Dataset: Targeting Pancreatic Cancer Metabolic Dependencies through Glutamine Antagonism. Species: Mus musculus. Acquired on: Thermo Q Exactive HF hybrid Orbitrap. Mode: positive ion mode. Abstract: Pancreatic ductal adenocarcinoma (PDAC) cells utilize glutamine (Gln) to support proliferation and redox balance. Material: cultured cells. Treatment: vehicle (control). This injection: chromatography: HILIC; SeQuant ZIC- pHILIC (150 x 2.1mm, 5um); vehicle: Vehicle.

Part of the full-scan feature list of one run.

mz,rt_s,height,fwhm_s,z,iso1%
78.0570,606,5.9e4,10,-,-
74.0244,606,5.1e4,13,-,-
75.0270,606,5.1e4,10,-,-
162.0762,606,5.1e4,11,-,-
348.0694,608,1.7e5,14,1,11
172.0670,608,7.8e4,14,-,-
332.0742,608,4.5e4,15,-,-
193.1339,608,3.4e4,11,-,-
270.1190,609,1.7e5,19,-,-
88.0762,609,1.2e5,43,-,-
322.1057,609,6.1e4,14,-,-
122.0049,609,5.4e4,9,-,-
78.0577,609,5.3e4,11,-,-
422.1045,609,4.9e4,14,-,-
229.1905,609,4.6e4,17,-,-
617.2173,610,9.3e4,17,-,-
384.1487,610,6.7e4,17,-,-
222.0971,610,5.8e4,22,-,-
78.0805,610,5.1e4,6,-,-
109.0813,610,4.3e4,15,-,-
414.1892,610,4.0e4,14,-,-
107.0747,610,3.1e4,11,-,-
219.0973,613,2.2e5,13,-,-
103.9557,613,9.0e4,16,-,-
147.0763,613,6.8e4,18,-,-
122.0057,613,5.5e4,14,-,-
229.1911,613,4.8e4,16,-,-
222.9975,614,1.6e5,13,-,-
121.9855,614,5.8e4,5,-,-
226.0792,614,5.1e4,20,-,-
256.0899,614,4.9e4,26,-,-
244.9793,614,4.1e4,9,-,-
151.0292,614,3.6e4,15,-,-
160.1808,615,3.7e4,32,-,-
72.0815,617,2.3e5,15,-,-
70.0658,617,2.1e5,5,-,-
152.0566,617,2.0e5,5,-,-
124.1002,617,1.3e5,7,-,-
98.9845,617,1.3e5,28,-,-
77.0919,617,7.3e4,6,-,-
156.0721,617,6.2e4,10,-,-
212.8275,617,5.9e4,22,-,-
199.1804,617,5.6e4,37,-,-
139.1190,617,4.5e4,46,-,-
212.0581,617,3.6e4,33,-,-
198.1237,617,3.3e4,35,-,-
204.0979,618,1.5e5,24,-,-
163.0713,618,1.0e5,22,-,-
78.0684,618,5.7e4,7,-,-
125.0712,618,3.0e4,10,-,-
275.1342,619,1.8e5,15,-,-
234.1078,619,1.0e5,34,-,-
349.1166,619,8.7e4,29,1,19
121.9811,619,7.9e4,8,-,-
78.0789,619,5.5e4,8,-,-
185.0533,619,4.8e4,22,-,-
416.1550,619,4.3e4,14,-,-
186.0872,619,4.0e4,20,-,-
227.0495,621,5.1e4,8,-,-
121.9841,622,8.2e4,6,-,-
187.0712,622,4.9e4,23,-,-
190.1074,622,4.1e4,48,-,-
121.9825,624,7.4e4,11,-,-
221.0419,625,5.4e4,14,-,-
748.6176,628,6.1e4,14,-,-
212.8272,628,5.5e4,34,-,-
788.6692,628,3.0e4,43,-,-
129.0547,629,1.9e5,11,-,-
83.0497,629,1.0e5,11,-,-
292.0349,629,9.6e4,12,-,-
147.0651,629,9.4e4,13,-,-
233.0629,629,8.3e4,18,-,-
194.0480,629,4.3e4,8,-,-
349.9932,629,3.4e4,7,-,-
314.0837,629,3.4e4,11,-,-
816.7014,629,3.1e4,49,-,-
308.0442,629,3.1e4,15,-,-
230.1132,630,1.5e5,14,-,-
309.0410,630,1.3e5,16,-,-
165.0756,630,1.2e5,14,-,-
111.0443,630,1.0e5,13,-,-
69.0342,630,8.1e4,14,-,-
121.9838,630,7.6e4,9,-,-
198.0550,630,6.0e4,15,-,-
247.1393,630,3.7e4,16,-,-
338.1811,630,3.2e4,22,-,-
217.1065,630,3.1e4,51,-,-
332.0941,632,2.0e5,10,-,-
304.0857,632,1.7e5,7,-,-
287.0594,632,1.5e5,9,-,-
215.0627,632,6.4e4,13,-,-
212.2081,632,6.1e4,18,-,-
85.0290,632,5.9e4,15,-,-
211.9826,632,5.9e4,17,3,30
78.0583,632,4.7e4,11,-,-
229.1181,632,4.4e4,25,-,-
198.1236,632,4.3e4,18,-,-
210.0975,632,3.4e4,27,-,-
178.0709,632,3.2e4,13,-,-
212.0392,633,1.9e5,25,1,14
380.1112,633,7.2e4,11,-,-
78.0799,633,6.0e4,12,-,-
211.4264,633,5.2e4,15,-,-
148.0603,633,4.9e4,10,-,-
82.9455,633,4.8e4,17,-,-
212.7666,633,4.7e4,19,-,-
174.0872,633,4.0e4,22,-,-
251.0384,633,4.0e4,11,-,-
286.0630,633,3.5e4,7,-,-
80.9485,635,1.4e5,19,-,-
121.9813,635,7.9e4,10,-,-
247.1285,635,7.2e4,14,-,-
212.2063,635,6.2e4,39,-,-
114.0551,635,5.3e4,15,-,-
333.0853,635,4.8e4,14,-,-
241.1289,635,3.2e4,11,-,-
121.0285,636,3.7e4,11,-,-
177.0874,636,3.3e4,19,-,-
212.1506,638,1.8e5,29,-,-
211.3680,638,5.2e4,21,-,-
313.9820,638,3.9e4,12,-,-
223.0812,638,3.0e4,21,-,-
78.0572,639,5.7e4,18,-,-
78.0680,639,5.3e4,5,-,-
332.1458,639,4.6e4,15,-,-
122.0845,639,3.6e4,16,-,-
175.0713,639,3.4e4,15,-,-
212.0404,640,1.6e5,11,-,-
211.9843,640,5.2e4,9,-,-
487.9312,640,4.0e4,18,-,-
199.1803,640,3.1e4,15,-,-
212.1518,643,1.9e5,28,-,-
214.1012,643,6.2e4,11,-,-
177.0433,644,1.5e5,11,-,-
122.0047,644,1.1e5,12,-,-
285.0459,644,9.7e4,9,-,-
395.0465,644,6.7e4,9,-,-
161.0920,644,6.6e4,18,-,-
308.0902,644,3.0e4,20,-,-
444.0551,645,2.3e5,8,-,-
122.0812,645,2.3e5,15,-,-
717.0588,645,2.2e5,11,-,-
336.0521,645,2.1e5,11,-,-
179.0403,645,1.7e5,11,-,-
121.9827,645,1.7e5,11,-,-
342.0432,645,1.4e5,13,-,-
393.0488,645,1.3e5,9,-,-
78.0788,645,1.2e5,25,-,-
78.0575,645,1.1e5,8,-,-
497.0585,645,9.3e4,10,-,-
181.0373,645,6.4e4,11,-,-
495.0619,645,3.8e4,6,-,-
448.0486,647,1.7e5,9,-,-
709.0703,647,1.5e5,11,-,-
501.0522,647,1.0e5,8,-,-
391.0522,647,1.0e5,13,-,-
442.0574,647,8.8e4,11,-,-
88.0761,647,7.8e4,8,-,-
389.0548,647,6.6e4,6,-,-
287.0428,647,5.8e4,9,-,-
719.0556,647,5.8e4,14,-,-
113.1074,648,1.3e5,24,-,-
499.0548,648,1.2e5,11,-,-
283.0486,648,9.7e4,8,-,-
195.1226,648,3.4e4,8,-,-
552.0583,648,3.3e4,13,-,-
137.0456,650,1.3e5,22,-,-
518.0368,650,1.2e5,9,-,-
78.0676,650,1.2e5,12,-,-
127.0502,650,1.0e5,21,-,-
344.0726,650,9.8e4,18,-,-
166.0261,650,8.7e4,12,-,-
388.0792,650,8.5e4,9,-,-
258.1938,650,7.8e4,7,-,-
378.0544,650,6.6e4,7,-,-
252.1438,650,5.8e4,21,-,-
78.0671,651,2.1e5,7,-,-
78.0692,651,2.1e5,7,-,-
439.0634,651,1.7e5,8,-,-
285.1086,651,1.3e5,8,-,-
166.0623,651,1.3e5,17,-,-
78.0912,651,1.2e5,9,-,-
121.9937,651,1.1e5,18,-,-
257.8158,651,1.1e5,8,-,-
259.3786,651,1.1e5,9,-,-
239.1386,651,1.0e5,69,-,-
228.1953,651,1.0e5,12,-,-
78.0453,651,1.0e5,20,-,-
81.0453,651,8.6e4,148,-,-
257.9476,651,8.6e4,15,-,-
124.0869,651,7.9e4,28,-,-
78.0355,651,7.2e4,14,-,-
216.8596,651,6.9e4,8,-,-
78.0610,651,6.9e4,13,-,-
166.0860,651,6.3e4,10,-,-
193.1335,651,5.5e4,55,-,-
774.6001,651,5.4e4,11,-,-
211.9823,651,5.0e4,11,-,-
71.0735,653,1.4e5,14,-,-
78.0747,653,1.1e5,15,-,-
446.1583,653,1.0e5,8,-,-
140.0104,653,1.0e5,8,-,-
71.0727,653,9.8e4,11,-,-
422.0493,653,8.8e4,7,-,-
488.1166,653,8.4e4,20,-,-
414.0632,653,8.2e4,7,-,-
487.7601,653,7.3e4,22,-,-
121.9169,653,6.0e4,19,-,-
78.0633,653,5.8e4,15,-,-
78.1150,653,5.4e4,18,-,-
78.0233,653,4.5e4,14,-,-
261.6047,655,2.0e5,9,-,-
121.9814,655,1.4e5,20,-,-
78.0475,655,1.4e5,11,-,-
78.0933,655,1.4e5,8,-,-
305.0840,655,1.4e5,8,-,-
78.0920,655,1.4e5,17,-,-
78.0719,655,1.2e5,15,-,-
121.9572,655,1.2e5,19,-,-
762.5904,655,1.1e5,20,-,-
78.0626,655,1.1e5,8,-,-
363.0814,655,9.6e4,13,-,-
93.8147,655,7.8e4,12,-,-
256.8636,655,7.5e4,9,-,-
257.4262,655,7.4e4,9,-,-
78.0898,655,6.5e4,21,-,-
78.0243,655,6.4e4,21,-,-
121.9911,656,1.9e5,9,-,-
78.0739,656,1.8e5,11,-,-
78.0468,656,1.8e5,11,-,-
121.9902,656,1.7e5,8,-,-
78.0735,656,1.7e5,11,-,-
78.0790,656,1.7e5,16,-,-
78.0850,656,1.5e5,11,-,-
78.0920,656,1.5e5,11,-,-
121.9395,656,1.5e5,8,-,-
78.0548,656,1.4e5,19,-,-
78.0614,656,1.3e5,8,-,-
121.9549,656,1.3e5,13,-,-
122.0007,656,1.3e5,19,-,-
78.0864,656,1.3e5,9,-,-
78.0765,656,1.2e5,12,-,-
78.0605,656,1.1e5,13,-,-
122.0287,656,1.1e5,13,-,-
78.0849,656,1.1e5,17,-,-
122.0161,656,1.1e5,17,-,-
121.9883,656,9.9e4,19,-,-
121.9693,656,9.5e4,15,-,-
121.9986,656,9.2e4,14,-,-
78.0523,656,9.0e4,15,-,-
121.9761,656,7.7e4,19,-,-
72.0560,656,7.5e4,6,-,-
78.0860,656,6.4e4,14,-,-
87.3238,656,5.6e4,20,-,-
94.2860,656,3.8e4,9,-,-
78.0351,657,7.6e4,15,-,-
78.0536,657,7.2e4,20,-,-
93.8163,657,5.1e4,25,-,-
78.0830,659,2.3e5,7,-,-
78.0711,659,2.1e5,9,-,-
121.9626,659,2.1e5,14,-,-
121.9642,659,2.1e5,10,-,-
78.0705,659,1.7e5,15,-,-
122.0083,659,1.6e5,6,-,-
78.0755,659,1.4e5,19,-,-
345.0767,659,1.3e5,21,-,-
121.9971,659,1.3e5,12,-,-
121.9941,659,1.3e5,7,-,-
78.0766,659,1.2e5,12,-,-
78.0599,659,1.2e5,19,-,-
151.0613,659,1.1e5,22,-,-
182.1901,659,1.1e5,23,-,-
263.1452,659,1.1e5,7,-,-
122.0129,659,9.6e4,17,-,-
78.0484,659,7.7e4,19,-,-
78.0880,659,6.4e4,18,-,-
78.0437,659,6.0e4,19,-,-
78.0374,659,5.6e4,12,-,-
78.0304,659,5.0e4,17,-,-
132.4065,661,2.3e5,11,-,-
136.0617,661,2.2e5,20,-,-
123.0554,661,2.1e5,9,-,-
178.0584,661,1.8e5,26,-,-
84.0449,661,1.6e5,11,-,-
258.0378,661,1.5e5,18,-,-
78.0924,661,1.5e5,14,-,-
78.0554,661,1.2e5,19,-,-
121.9386,661,1.1e5,6,-,-
121.9780,661,1.1e5,22,-,-
121.9954,661,1.1e5,17,-,-
121.9658,661,7.3e4,7,-,-
87.0558,661,6.6e4,14,-,-
111.0554,661,6.1e4,22,-,-
376.1743,662,1.9e5,15,-,-
72.0560,662,1.5e5,6,-,-
124.0725,662,1.2e5,8,-,-
87.0794,662,1.1e5,11,-,-
78.0465,662,1.1e5,10,-,-
122.0274,662,1.0e5,20,-,-
165.0489,662,8.9e4,12,-,-
252.1436,662,7.8e4,7,-,-
719.5756,662,5.3e4,15,-,-
131.6199,662,5.2e4,11,-,-
164.0293,663,2.2e5,15,-,-
132.0962,663,2.0e5,6,-,-
559.1559,663,1.8e5,12,-,-
122.0037,663,1.7e5,5,-,-
93.0452,663,1.4e5,13,-,-
132.0572,663,1.3e5,14,-,-
157.0737,663,9.2e4,20,-,-
156.1118,663,7.0e4,15,-,-
115.0504,663,6.9e4,11,-,-
165.5910,663,5.2e4,9,-,-
391.0887,663,4.9e4,12,-,-
93.8158,663,4.0e4,9,-,-
117.0759,665,1.9e5,21,-,-
100.0559,665,1.8e5,17,-,-
117.0822,665,1.0e5,20,-,-
426.0457,665,7.5e4,10,-,-
375.1162,665,4.3e4,9,-,-
252.0483,665,4.1e4,26,-,-
102.0715,666,1.7e5,19,-,-
370.0507,666,1.1e5,12,-,-
768.1202,666,1.0e5,17,1,31
137.0456,666,8.7e4,17,-,-
686.0955,666,7.9e4,9,-,-
169.0397,666,7.1e4,13,-,-
88.0604,666,6.9e4,14,-,-
125.1073,666,4.5e4,50,-,-
124.0394,666,3.6e4,24,-,-
399.3458,666,3.6e4,10,-,-
118.1026,666,3.6e4,11,-,-
167.0920,667,9.4e4,14,-,-
340.1525,667,8.0e4,7,-,-
122.0287,667,5.2e4,9,-,-
542.0668,667,4.7e4,10,-,-
156.0411,667,4.4e4,14,-,-
204.0867,667,4.2e4,13,-,-
212.1637,667,3.1e4,18,-,-
88.0761,668,1.1e5,9,-,-
165.0496,668,9.8e4,15,-,-
210.0550,668,8.8e4,13,-,-
416.2236,668,8.8e4,14,-,-
487.2605,668,5.7e4,10,-,-
211.9824,668,4.4e4,24,-,-
158.1537,668,4.2e4,5,-,-
143.0812,668,4.1e4,7,-,-
122.0841,668,3.9e4,10,-,-
172.1159,670,9.1e4,78,-,-
209.0515,670,6.3e4,23,-,-
211.3656,670,6.0e4,10,-,-
212.8273,670,5.7e4,12,-,-
230.0957,670,5.1e4,13,-,-
233.0628,670,4.3e4,9,-,-
419.3139,670,3.1e4,18,-,-
228.1961,671,5.7e4,6,-,-
384.5634,671,4.3e4,18,-,-
800.6491,671,4.0e4,13,-,-
194.1174,671,3.6e4,50,-,-
169.0759,671,3.0e4,5,-,-
167.0922,672,5.9e4,13,-,-
90.0711,672,4.3e4,9,-,-
250.0466,672,3.5e4,10,-,-
402.2083,672,3.2e4,19,-,-
88.0762,673,1.1e5,6,-,-
158.1540,673,4.7e4,8,-,-
93.0592,673,3.7e4,9,-,-
251.0540,675,3.7e4,18,-,-
152.0565,675,3.2e4,17,-,-
193.1336,675,3.1e4,9,-,-
292.0348,675,3.0e4,10,-,-
226.0793,676,6.5e4,14,-,-
151.0617,676,4.0e4,12,-,-
76.0400,677,4.7e4,22,-,-
160.1811,677,3.8e4,17,-,-
133.0608,679,1.4e5,13,-,-
128.9537,679,7.7e4,13,-,-
193.0948,679,4.5e4,13,-,-
405.1986,679,3.3e4,19,-,-
155.0425,679,3.2e4,14,-,-
251.0691,680,1.6e5,13,-,-
406.1305,680,1.5e5,12,1,18
88.0762,680,9.9e4,5,-,-
467.1353,680,6.7e4,13,1,24
782.5651,680,3.0e4,17,-,-
445.1632,681,9.1e4,26,-,-
165.0504,681,4.0e4,21,-,-
351.0678,681,3.3e4,12,-,-
154.1003,681,3.2e4,16,-,-
121.9823,682,1.1e5,8,-,-
304.1608,682,6.7e4,12,-,-
189.1233,682,5.8e4,16,-,-
330.1385,682,4.8e4,15,-,-
121.9656,682,3.5e4,12,-,-
311.1227,682,3.2e4,9,-,-
374.0355,684,7.3e4,20,-,-
103.0505,684,4.3e4,11,-,-
268.1032,684,3.5e4,50,-,-
256.2632,684,3.2e4,22,-,-
329.1926,684,3.2e4,13,-,-
